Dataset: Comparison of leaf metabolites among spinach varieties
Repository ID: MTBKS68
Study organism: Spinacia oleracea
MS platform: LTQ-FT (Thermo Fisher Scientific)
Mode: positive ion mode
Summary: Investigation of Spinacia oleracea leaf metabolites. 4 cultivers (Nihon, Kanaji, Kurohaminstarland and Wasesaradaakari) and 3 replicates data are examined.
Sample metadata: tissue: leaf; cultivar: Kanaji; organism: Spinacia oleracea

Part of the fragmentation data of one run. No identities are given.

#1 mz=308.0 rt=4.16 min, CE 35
ProductMz: 280.0 266.0 245.0 244.0 238.0 209.1 208.1 202.1 180.1 175.2
int: 1.000 0.477 0.120 0.872 0.029 0.098 0.071 0.262 0.042 0.083

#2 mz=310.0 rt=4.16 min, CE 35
ProductMz: 282.0 268.0 247.2 246.1 245.2 244.1 209.1 204.1 202.0 177.1
int: 1.000 0.440 0.080 0.518 0.091 0.254 0.061 0.149 0.104 0.052

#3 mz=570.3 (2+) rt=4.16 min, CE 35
ProductMz: 561.5 548.5 541.5 539.6 505.9 492.0 483.0 440.3 408.3
int: 0.122 0.026 1.000 0.068 0.062 0.059 0.060 0.025 0.033

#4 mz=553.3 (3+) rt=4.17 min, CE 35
ProductMz: 690.4 682.1 633.0 575.6 542.0 519.9 489.4 478.0 468.4 426.1
int: 1.000 0.366 0.663 0.495 0.807 0.362 0.474 0.368 0.442 0.377

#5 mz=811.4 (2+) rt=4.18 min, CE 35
ProductMz: 1166.5 1165.5 1164.5 793.6 788.5 737.1 736.4 722.9 680.4 666.2
int: 0.062 0.149 0.071 0.118 0.261 1.000 0.217 0.171 0.632 0.168

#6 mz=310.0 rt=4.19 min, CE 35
ProductMz: 282.0 268.0 247.1 246.1 245.2 244.1 209.1 204.0 202.1 177.1
int: 1.000 0.483 0.095 0.599 0.061 0.278 0.062 0.184 0.103 0.060

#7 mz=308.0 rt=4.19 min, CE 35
ProductMz: 280.1 266.0 245.1 244.1 223.0 209.1 208.0 202.0 180.1 175.1
int: 1.000 0.467 0.119 0.841 0.032 0.102 0.065 0.269 0.027 0.102

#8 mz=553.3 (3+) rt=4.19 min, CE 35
ProductMz: 701.6 690.4 632.0 621.8 575.4 547.5 541.7 533.4 481.4 426.0
int: 0.318 1.000 0.450 0.345 0.406 0.202 0.390 0.198 0.192 0.202

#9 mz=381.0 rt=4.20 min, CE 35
ProductMz: 313.0 312.1
int: 1.000 0.453

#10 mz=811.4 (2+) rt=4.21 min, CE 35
ProductMz: 1165.5 1164.5 793.9 788.5 737.4 736.6 723.0 680.4 679.8 666.1
int: 0.139 0.134 0.073 0.183 0.193 1.000 0.111 0.404 0.219 0.143

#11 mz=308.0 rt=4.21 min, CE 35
ProductMz: 280.0 266.0 245.1 244.1 238.0 209.1 208.1 202.1 180.2 175.0
int: 1.000 0.450 0.105 0.882 0.031 0.086 0.066 0.256 0.041 0.078

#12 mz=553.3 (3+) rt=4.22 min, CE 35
ProductMz: 732.8 690.5 680.4 676.4 632.0 622.0 583.5 575.6 541.8 457.1
int: 0.238 0.994 0.231 0.458 1.000 0.300 0.210 0.332 0.374 0.252

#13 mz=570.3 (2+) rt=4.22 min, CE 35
ProductMz: 561.5 548.3 541.5 539.5 506.4 505.8 492.0 483.0 449.0
int: 0.143 0.020 1.000 0.052 0.026 0.042 0.058 0.054 0.027

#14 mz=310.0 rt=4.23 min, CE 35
ProductMz: 282.0 268.0 247.1 246.1 245.2 244.1 209.1 208.2 204.0 202.0
int: 1.000 0.494 0.093 0.522 0.081 0.258 0.067 0.050 0.181 0.100

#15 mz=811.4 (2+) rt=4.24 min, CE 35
ProductMz: 1165.5 1066.5 789.0 788.3 737.9 736.9 722.8 680.9 680.1 666.2
int: 0.150 0.084 0.080 0.151 0.090 1.000 0.132 0.170 0.356 0.153

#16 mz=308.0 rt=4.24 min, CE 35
ProductMz: 280.0 266.0 245.2 244.1 216.1 209.2 208.1 202.1 180.1 175.1
int: 1.000 0.495 0.120 0.975 0.034 0.097 0.085 0.312 0.031 0.106

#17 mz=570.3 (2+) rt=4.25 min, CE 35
ProductMz: 561.9 561.3 548.3 541.5 539.9 539.3 505.9 492.0 482.8 449.0
int: 0.049 0.091 0.034 1.000 0.033 0.044 0.053 0.052 0.038 0.025

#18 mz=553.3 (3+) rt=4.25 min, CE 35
ProductMz: 733.1 702.3 701.5 690.6 676.5 632.0 622.8 575.4 541.9 533.6
int: 0.345 0.198 0.276 1.000 0.372 0.689 0.212 0.464 0.655 0.259

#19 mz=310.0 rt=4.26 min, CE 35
ProductMz: 282.0 267.9 247.1 246.1 245.3 244.1 209.1 204.0 202.0 177.2
int: 1.000 0.491 0.091 0.556 0.082 0.298 0.058 0.203 0.090 0.054

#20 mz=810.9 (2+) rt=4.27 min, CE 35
ProductMz: 1165.5 1164.4 1065.5 793.5 788.1 736.5 722.6 680.4 679.8 666.0
int: 0.069 0.146 0.085 0.069 0.191 1.000 0.121 0.235 0.300 0.130

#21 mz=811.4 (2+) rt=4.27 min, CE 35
ProductMz: 1165.5 1164.5 788.6 788.0 737.5 736.7 723.0 680.6 679.9 666.1
int: 0.189 0.116 0.184 0.086 0.252 1.000 0.121 0.429 0.249 0.153

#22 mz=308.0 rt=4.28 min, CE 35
ProductMz: 280.1 266.0 245.1 244.1 238.1 216.1 209.1 208.1 202.0 175.1
int: 1.000 0.456 0.141 0.826 0.026 0.021 0.084 0.087 0.273 0.081

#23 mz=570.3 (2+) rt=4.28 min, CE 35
ProductMz: 561.9 561.3 541.5 539.5 506.5 505.8 492.0 483.1 440.3 408.4
int: 0.043 0.082 1.000 0.076 0.022 0.059 0.049 0.052 0.020 0.027

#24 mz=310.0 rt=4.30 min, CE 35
ProductMz: 282.0 281.2 267.9 247.2 246.1 245.2 244.1 209.1 204.0 202.0
int: 1.000 0.068 0.524 0.090 0.521 0.099 0.298 0.059 0.192 0.104

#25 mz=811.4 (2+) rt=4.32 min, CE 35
ProductMz: 1165.5 1164.4 1066.4 788.5 737.4 736.7 722.8 681.0 680.2 666.3
int: 0.214 0.084 0.099 0.275 0.358 1.000 0.165 0.157 0.503 0.213

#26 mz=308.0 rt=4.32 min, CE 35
ProductMz: 280.0 266.0 245.1 244.1 238.0 209.1 208.1 202.0 180.2 175.0
int: 1.000 0.519 0.148 0.927 0.030 0.098 0.076 0.284 0.027 0.097

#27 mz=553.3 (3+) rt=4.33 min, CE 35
ProductMz: 701.5 691.0 690.3 676.3 631.7 621.9 575.5 542.3 457.2 426.0
int: 0.387 1.000 0.563 0.454 0.623 0.428 0.518 0.428 0.416 0.616

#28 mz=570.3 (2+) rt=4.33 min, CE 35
ProductMz: 561.9 561.3 548.4 541.5 539.6 506.0 492.1 483.0 408.4
int: 0.054 0.084 0.025 1.000 0.073 0.068 0.046 0.061 0.030

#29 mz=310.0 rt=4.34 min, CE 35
ProductMz: 282.0 281.2 268.0 247.1 246.1 245.2 244.0 204.0 202.1 177.1
int: 1.000 0.066 0.527 0.078 0.624 0.102 0.282 0.186 0.103 0.062

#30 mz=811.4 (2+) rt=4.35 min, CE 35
ProductMz: 1222.5 1165.5 1164.6 788.4 737.6 736.7 722.9 681.0 680.3 666.4
int: 0.109 0.232 0.099 0.169 0.392 1.000 0.220 0.207 0.545 0.184

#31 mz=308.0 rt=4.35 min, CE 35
ProductMz: 280.0 265.9 245.0 244.1 238.0 209.1 208.2 202.1 180.1 175.1
int: 1.000 0.430 0.139 0.971 0.028 0.099 0.074 0.303 0.040 0.101

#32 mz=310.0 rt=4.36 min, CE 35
ProductMz: 282.1 268.0 247.1 246.1 245.2 244.1 209.2 204.1 202.1 177.1
int: 1.000 0.522 0.096 0.601 0.063 0.290 0.055 0.199 0.109 0.059

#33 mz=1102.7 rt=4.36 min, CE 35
ProductMz: 1084.6 1044.4 893.3 666.3 665.4 648.3 647.4 607.3 486.3 485.3
int: 0.588 0.363 0.107 1.000 0.845 0.425 0.253 0.138 0.348 0.203

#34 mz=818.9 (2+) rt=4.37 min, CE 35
ProductMz: 1165.5 1164.5 801.5 786.6 778.6 777.8 737.0 736.3 680.4 679.8
int: 0.205 0.369 0.176 1.000 0.222 0.324 0.387 0.330 0.302 0.307

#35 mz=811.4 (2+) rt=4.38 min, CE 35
ProductMz: 1165.5 1066.5 793.5 788.4 737.6 736.8 722.9 680.9 680.2 666.2
int: 0.170 0.102 0.117 0.224 0.331 1.000 0.205 0.187 0.515 0.140

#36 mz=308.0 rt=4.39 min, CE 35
ProductMz: 280.0 266.0 245.1 244.1 238.0 209.1 208.1 202.0 180.2 175.1
int: 1.000 0.550 0.147 0.903 0.033 0.101 0.076 0.295 0.028 0.109

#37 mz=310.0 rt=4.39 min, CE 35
ProductMz: 282.0 267.9 247.0 246.1 245.2 244.1 209.1 208.2 204.2 202.1
int: 1.000 0.533 0.078 0.591 0.083 0.288 0.058 0.055 0.179 0.102

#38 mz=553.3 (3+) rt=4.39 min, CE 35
ProductMz: 732.9 691.3 690.4 680.3 575.9 541.7 534.2 490.2 468.3 377.5
int: 0.211 0.236 1.000 0.197 0.216 0.198 0.338 0.289 0.270 0.179

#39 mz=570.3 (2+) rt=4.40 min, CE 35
ProductMz: 561.6 548.4 541.5 539.6 506.4 505.8 491.7 483.0 440.4 408.3
int: 0.136 0.025 1.000 0.059 0.027 0.056 0.038 0.053 0.022 0.026

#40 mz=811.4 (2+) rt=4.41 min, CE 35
ProductMz: 1166.5 1165.5 1164.7 793.6 788.4 737.4 736.7 722.9 680.4 666.3
int: 0.091 0.199 0.101 0.087 0.242 0.308 1.000 0.163 0.621 0.111

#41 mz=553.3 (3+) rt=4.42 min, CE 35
ProductMz: 691.0 690.2 676.5 632.0 622.2 575.4 542.0 533.5 481.5 468.0
int: 0.685 1.000 0.549 0.948 0.322 0.300 0.453 0.411 0.327 0.287

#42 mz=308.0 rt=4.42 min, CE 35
ProductMz: 280.0 265.9 245.1 244.1 238.0 209.1 208.1 202.0 180.1 175.1
int: 1.000 0.458 0.118 0.818 0.029 0.088 0.076 0.250 0.041 0.078

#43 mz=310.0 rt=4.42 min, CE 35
ProductMz: 282.0 267.9 247.0 246.1 245.4 244.1 209.1 204.1 202.1 177.2
int: 1.000 0.434 0.076 0.528 0.106 0.275 0.059 0.179 0.084 0.048

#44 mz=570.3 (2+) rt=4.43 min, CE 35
ProductMz: 561.5 541.5 539.6 506.0 492.4 491.7 483.0 440.2
int: 0.132 1.000 0.050 0.069 0.025 0.035 0.055 0.024

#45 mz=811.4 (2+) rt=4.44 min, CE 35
ProductMz: 1165.5 1164.5 793.6 788.4 737.4 736.8 723.1 680.9 680.2 666.5
int: 0.188 0.111 0.085 0.265 0.220 1.000 0.178 0.183 0.478 0.123

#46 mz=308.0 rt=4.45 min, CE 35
ProductMz: 280.0 265.9 245.1 244.0 238.0 209.1 208.2 202.1 180.1 175.1
int: 1.000 0.498 0.105 0.880 0.029 0.078 0.065 0.314 0.032 0.077

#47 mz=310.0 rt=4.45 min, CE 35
ProductMz: 282.0 267.9 247.1 246.1 245.4 244.1 209.1 204.1 202.0 177.1
int: 1.000 0.527 0.071 0.524 0.067 0.301 0.052 0.169 0.110 0.051

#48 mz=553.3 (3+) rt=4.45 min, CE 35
ProductMz: 747.6 691.5 690.5 676.4 632.0 621.9 541.9 532.1 519.1 456.9
int: 0.185 0.384 1.000 0.523 0.316 0.315 0.260 0.356 0.180 0.336

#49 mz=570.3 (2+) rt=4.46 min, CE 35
ProductMz: 561.5 541.5 539.5 506.0 492.4 491.8 483.0
int: 0.130 1.000 0.076 0.058 0.021 0.031 0.053

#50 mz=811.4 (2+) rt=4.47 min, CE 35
ProductMz: 1165.5 1164.5 793.7 788.1 737.4 736.6 722.6 681.0 680.1 666.1
int: 0.122 0.132 0.094 0.151 0.168 1.000 0.130 0.078 0.521 0.153

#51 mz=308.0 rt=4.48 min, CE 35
ProductMz: 280.0 266.0 245.2 244.1 238.0 209.2 208.1 202.0 180.2 175.1
int: 1.000 0.475 0.117 0.852 0.029 0.092 0.065 0.255 0.027 0.103

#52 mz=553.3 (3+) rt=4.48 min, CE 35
ProductMz: 701.7 690.4 632.0 621.7 575.3 541.7 538.3 533.6 527.6 489.5
int: 0.466 1.000 0.545 0.485 0.507 0.604 0.302 0.355 0.261 0.256

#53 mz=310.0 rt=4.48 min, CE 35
ProductMz: 282.0 268.0 247.1 246.1 245.0 244.1 209.1 204.1 202.0 177.2
int: 1.000 0.497 0.071 0.604 0.066 0.314 0.059 0.193 0.089 0.047

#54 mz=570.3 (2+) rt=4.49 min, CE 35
ProductMz: 561.5 541.5 539.5 506.0 492.0 482.8 449.1 408.4
int: 0.135 1.000 0.064 0.083 0.057 0.041 0.025 0.030

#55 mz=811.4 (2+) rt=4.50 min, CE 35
ProductMz: 1165.5 1164.5 793.4 788.2 737.4 736.7 722.6 680.4 679.8 666.1
int: 0.147 0.119 0.106 0.199 0.174 1.000 0.135 0.429 0.177 0.127

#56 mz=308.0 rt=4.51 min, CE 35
ProductMz: 280.1 265.9 245.2 244.1 237.9 216.1 209.1 208.0 202.0 175.1
int: 1.000 0.446 0.119 0.898 0.025 0.024 0.087 0.061 0.283 0.058

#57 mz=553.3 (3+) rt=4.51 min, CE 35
ProductMz: 733.0 701.4 691.0 690.3 681.9 676.4 632.0 621.9 541.7 538.4
int: 0.307 0.369 0.908 1.000 0.499 0.421 0.960 0.367 0.353 0.324

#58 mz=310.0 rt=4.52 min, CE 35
ProductMz: 282.0 267.9 247.1 246.1 245.1 244.1 209.1 208.1 204.1 202.0
int: 1.000 0.552 0.081 0.571 0.063 0.296 0.064 0.049 0.183 0.090

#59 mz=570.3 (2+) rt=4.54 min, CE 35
ProductMz: 561.5 548.5 541.5 539.6 505.9 492.0 483.0 408.3
int: 0.113 0.021 1.000 0.079 0.070 0.046 0.060 0.026

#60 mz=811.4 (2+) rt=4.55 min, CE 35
ProductMz: 1165.5 1164.5 788.6 787.8 737.4 736.6 680.9 680.1 666.7 665.9
int: 0.100 0.164 0.135 0.096 0.142 1.000 0.080 0.549 0.080 0.082

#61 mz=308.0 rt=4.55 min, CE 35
ProductMz: 280.0 265.9 245.2 244.0 238.0 209.1 208.1 202.0 175.0
int: 1.000 0.522 0.113 0.881 0.023 0.100 0.062 0.298 0.098

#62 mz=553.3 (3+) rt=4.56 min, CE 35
ProductMz: 733.1 690.9 690.3 676.6 632.5 631.8 575.3 542.4 541.7 533.6
int: 0.531 0.625 0.894 0.576 0.381 1.000 0.477 0.378 0.494 0.499

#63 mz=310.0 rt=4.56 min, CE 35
ProductMz: 282.0 267.9 247.1 246.1 245.1 244.1 209.2 204.0 202.1 177.1
int: 1.000 0.519 0.086 0.560 0.071 0.298 0.079 0.211 0.092 0.066

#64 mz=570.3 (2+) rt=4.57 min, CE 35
ProductMz: 561.5 542.4 541.6 539.5 506.0 492.0 483.0
int: 0.120 0.096 1.000 0.062 0.057 0.055 0.041

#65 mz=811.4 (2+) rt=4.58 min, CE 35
ProductMz: 1165.5 1164.5 1066.5 793.6 788.2 736.9 722.8 680.9 680.2 666.3
int: 0.143 0.078 0.066 0.076 0.149 1.000 0.120 0.146 0.388 0.160

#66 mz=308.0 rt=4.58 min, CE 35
ProductMz: 280.1 265.9 245.1 244.1 216.1 209.2 208.1 202.1 180.1 175.1
int: 1.000 0.474 0.121 0.854 0.026 0.074 0.080 0.264 0.030 0.091

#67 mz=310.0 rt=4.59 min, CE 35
ProductMz: 282.0 268.0 247.0 246.0 245.1 244.0 209.2 204.1 202.1 177.0
int: 1.000 0.547 0.073 0.654 0.061 0.283 0.058 0.201 0.111 0.057

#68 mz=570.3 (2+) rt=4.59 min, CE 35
ProductMz: 561.6 548.3 541.5 539.5 505.8 492.1 483.0 449.1 408.4
int: 0.129 0.032 1.000 0.065 0.049 0.045 0.051 0.022 0.029

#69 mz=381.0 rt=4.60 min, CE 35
ProductMz: 313.0 312.0
int: 1.000 0.321

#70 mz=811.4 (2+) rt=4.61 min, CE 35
ProductMz: 1222.5 1165.5 793.6 788.5 737.0 736.3 722.7 680.9 680.2 666.5
int: 0.107 0.164 0.095 0.218 1.000 0.147 0.136 0.134 0.569 0.157

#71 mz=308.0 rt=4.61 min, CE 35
ProductMz: 280.0 265.9 245.2 244.0 238.1 209.1 208.1 202.0 180.1 175.1
int: 1.000 0.512 0.137 0.913 0.027 0.088 0.077 0.302 0.037 0.077

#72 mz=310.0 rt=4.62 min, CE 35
ProductMz: 282.0 268.0 247.2 246.1 245.3 244.0 209.1 204.0 202.0 177.0
int: 1.000 0.489 0.080 0.489 0.076 0.315 0.058 0.210 0.085 0.064

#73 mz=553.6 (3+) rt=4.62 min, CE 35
ProductMz: 733.0 701.5 691.2 690.5 676.5 632.0 575.4 541.9 533.6 451.5
int: 0.532 0.450 0.487 1.000 0.472 0.746 0.375 0.391 0.437 0.389

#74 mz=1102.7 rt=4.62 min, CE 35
ProductMz: 1084.5 1044.4 892.3 666.3 665.2 648.4 647.4 607.2 487.3 486.3
int: 0.429 0.117 0.090 1.000 0.561 0.197 0.243 0.129 0.090 0.200

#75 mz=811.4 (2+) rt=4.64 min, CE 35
ProductMz: 1165.6 1164.6 793.7 789.0 788.3 736.9 722.8 680.9 680.1 666.2
int: 0.137 0.109 0.069 0.063 0.132 1.000 0.109 0.134 0.410 0.112

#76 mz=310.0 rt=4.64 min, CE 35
ProductMz: 282.0 267.9 247.1 246.2 245.2 244.0 209.3 204.0 202.0 177.1
int: 1.000 0.451 0.074 0.567 0.060 0.287 0.065 0.194 0.086 0.068

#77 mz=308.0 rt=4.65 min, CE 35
ProductMz: 280.0 266.0 245.1 244.1 238.1 209.2 208.1 202.0 180.1 175.1
int: 1.000 0.464 0.105 0.845 0.034 0.077 0.079 0.278 0.030 0.074

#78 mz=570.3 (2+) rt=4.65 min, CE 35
ProductMz: 561.5 548.2 541.5 539.5 505.9 492.1 483.0 408.4
int: 0.120 0.021 1.000 0.058 0.077 0.047 0.042 0.027

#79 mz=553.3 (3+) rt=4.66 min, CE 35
ProductMz: 733.1 701.5 690.7 632.1 622.0 575.9 575.2 541.8 451.5 425.9
int: 0.288 0.264 1.000 0.625 0.269 0.371 0.302 0.392 0.253 0.254

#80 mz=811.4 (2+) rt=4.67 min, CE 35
ProductMz: 1165.5 1164.5 793.1 788.1 737.4 736.6 722.6 680.5 679.8 666.1
int: 0.109 0.157 0.068 0.187 0.154 1.000 0.116 0.336 0.240 0.155

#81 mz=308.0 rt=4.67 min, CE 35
ProductMz: 280.0 266.0 245.1 244.1 238.0 209.1 208.1 202.0 180.2 175.1
int: 1.000 0.465 0.108 0.842 0.035 0.080 0.086 0.292 0.033 0.083

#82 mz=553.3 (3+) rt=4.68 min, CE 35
ProductMz: 733.0 701.6 690.5 681.5 676.4 631.9 621.7 575.4 541.7 481.1
int: 0.210 0.279 1.000 0.260 0.258 0.538 0.249 0.256 0.284 0.273

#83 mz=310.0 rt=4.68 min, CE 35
ProductMz: 282.1 268.0 247.1 246.1 245.2 244.1 209.2 204.0 202.1 177.1
int: 1.000 0.475 0.078 0.514 0.062 0.294 0.065 0.180 0.089 0.061

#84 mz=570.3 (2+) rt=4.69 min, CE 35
ProductMz: 561.5 548.4 541.5 539.4 506.4 505.7 492.1 483.1 449.2 408.4
int: 0.141 0.025 1.000 0.044 0.023 0.051 0.049 0.052 0.029 0.030

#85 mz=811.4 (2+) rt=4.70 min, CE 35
ProductMz: 1222.6 1165.5 1164.5 793.8 788.4 737.4 736.7 722.8 680.3 666.2
int: 0.091 0.175 0.104 0.129 0.272 0.299 1.000 0.146 0.593 0.147

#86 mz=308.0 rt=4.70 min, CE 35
ProductMz: 280.0 266.0 245.2 244.1 238.1 209.1 208.2 202.1 180.0 175.2
int: 1.000 0.510 0.121 0.877 0.043 0.095 0.075 0.281 0.034 0.088

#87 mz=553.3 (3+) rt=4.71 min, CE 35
ProductMz: 701.6 690.5 676.5 631.7 622.0 575.3 541.8 538.2 457.1 425.9
int: 0.286 1.000 0.331 0.465 0.363 0.285 0.457 0.276 0.281 0.290

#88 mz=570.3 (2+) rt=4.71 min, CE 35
ProductMz: 561.6 541.5 539.9 539.2 505.8 491.8 483.0 449.1 408.3
int: 0.160 1.000 0.031 0.022 0.069 0.060 0.039 0.027 0.022

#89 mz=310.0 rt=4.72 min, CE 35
ProductMz: 282.0 268.0 247.1 246.1 245.2 244.0 209.2 208.1 204.1 202.1
int: 1.000 0.413 0.077 0.496 0.051 0.247 0.067 0.048 0.185 0.107

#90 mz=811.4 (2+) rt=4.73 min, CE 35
ProductMz: 1165.6 1164.6 793.6 788.5 737.4 736.8 722.8 681.0 680.2 666.3
int: 0.144 0.086 0.082 0.191 0.236 1.000 0.159 0.101 0.458 0.149

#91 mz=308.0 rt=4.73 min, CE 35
ProductMz: 280.0 266.0 245.2 244.1 238.1 209.1 208.1 202.1 180.1 175.1
int: 1.000 0.513 0.136 0.905 0.027 0.094 0.078 0.273 0.035 0.103

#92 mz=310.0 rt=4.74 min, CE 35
ProductMz: 282.0 267.9 247.2 246.1 245.3 244.1 209.1 204.0 202.1 177.1
int: 1.000 0.468 0.081 0.506 0.067 0.299 0.055 0.177 0.094 0.057

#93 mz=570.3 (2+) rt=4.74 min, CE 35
ProductMz: 561.5 541.5 539.9 539.3 506.5 505.8 492.0 483.0 449.1 408.5
int: 0.128 1.000 0.032 0.043 0.033 0.056 0.052 0.056 0.035 0.027

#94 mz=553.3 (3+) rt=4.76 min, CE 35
ProductMz: 733.0 690.5 676.5 632.5 631.8 575.5 542.0 533.4 457.0 425.9
int: 0.248 1.000 0.393 0.248 0.419 0.343 0.341 0.229 0.205 0.190

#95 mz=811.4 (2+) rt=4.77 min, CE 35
ProductMz: 1165.5 1164.6 793.7 788.3 737.5 736.8 722.8 680.9 680.2 666.3
int: 0.177 0.126 0.113 0.228 0.333 1.000 0.166 0.160 0.558 0.212

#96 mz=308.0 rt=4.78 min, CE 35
ProductMz: 280.0 266.0 245.1 244.1 238.1 223.1 209.2 208.1 202.0 175.1
int: 1.000 0.473 0.138 0.902 0.038 0.028 0.096 0.073 0.289 0.073

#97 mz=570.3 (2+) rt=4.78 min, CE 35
ProductMz: 561.5 548.3 541.5 539.5 506.0 492.0 483.0 449.0 440.4 408.4
int: 0.130 0.028 1.000 0.069 0.068 0.057 0.059 0.025 0.023 0.029

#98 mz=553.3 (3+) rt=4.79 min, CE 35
ProductMz: 733.2 690.4 676.5 631.9 630.5 621.9 541.7 533.5 457.2 425.7
int: 0.590 1.000 0.598 0.894 0.344 0.350 0.720 0.637 0.297 0.434

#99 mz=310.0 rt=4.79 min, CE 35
ProductMz: 282.0 267.9 247.1 246.1 245.2 244.1 209.1 204.0 202.1 177.0
int: 1.000 0.507 0.077 0.592 0.057 0.265 0.060 0.206 0.077 0.060

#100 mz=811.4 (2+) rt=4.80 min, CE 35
ProductMz: 1165.5 1164.5 793.1 788.1 737.4 736.6 722.6 680.5 679.8 666.1
int: 0.112 0.169 0.071 0.196 0.165 1.000 0.142 0.330 0.282 0.150
